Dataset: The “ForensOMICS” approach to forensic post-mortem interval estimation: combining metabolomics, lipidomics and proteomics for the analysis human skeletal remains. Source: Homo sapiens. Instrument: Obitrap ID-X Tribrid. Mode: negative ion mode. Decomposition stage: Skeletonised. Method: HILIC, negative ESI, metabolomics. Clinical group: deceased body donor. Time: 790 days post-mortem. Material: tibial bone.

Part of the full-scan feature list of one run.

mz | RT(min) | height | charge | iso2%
747.428 | 10.11 | 2.8e4 | - | -
736.604 | 10.11 | 7.4e4 | 1 | -
838.781 | 10.11 | 3.0e4 | - | -
857.554 | 10.11 | 2.9e4 | - | -
455.248 | 10.12 | 4.2e4 | - | -
885.705 | 10.12 | 3.0e4 | - | -
726.623 | 10.12 | 3.0e4 | - | -
748.563 | 10.12 | 2.9e4 | 1 | -
527.288 | 10.12 | 2.5e4 | - | -
751.654 | 10.14 | 5.9e4 | 1 | -
746.563 | 10.14 | 3.6e4 | - | -
770.601 | 10.14 | 3.5e4 | - | -
842.603 | 10.14 | 3.4e4 | - | -
725.628 | 10.14 | 3.1e4 | - | -
964.630 | 10.14 | 2.8e4 | - | -
798.425 | 10.14 | 2.6e4 | - | -
648.850 | 10.14 | 2.3e4 | - | -
826.621 | 10.15 | 1.1e5 | 1 | -
666.636 | 10.15 | 4.0e4 | - | -
745.431 | 10.15 | 2.4e4 | - | -
848.618 | 10.16 | 4.7e4 | 1 | -
650.367 | 10.16 | 4.3e4 | - | -
673.392 | 10.16 | 3.2e4 | - | -
1120.884 | 10.16 | 2.6e4 | - | -
386.860 | 10.16 | 2.3e4 | - | -
1034.675 | 10.16 | 2.3e4 | - | -
758.462 | 10.16 | 2.2e4 | - | -
810.641 | 10.17 | 6.5e4 | 1 | -
664.622 | 10.17 | 5.9e4 | 1 | -
759.644 | 10.17 | 5.3e4 | 1 | -
409.289 | 10.17 | 3.2e4 | - | -
662.822 | 10.17 | 2.4e4 | - | -
754.654 | 10.17 | 2.2e4 | - | -
778.616 | 10.18 | 6.8e4 | 1 | -
727.619 | 10.18 | 6.5e4 | 1 | -
704.808 | 10.18 | 3.6e4 | - | -
463.894 | 10.18 | 3.0e4 | - | -
694.539 | 10.18 | 2.7e4 | - | -
634.610 | 10.19 | 7.4e4 | 1 | -
846.683 | 10.19 | 3.8e4 | - | -
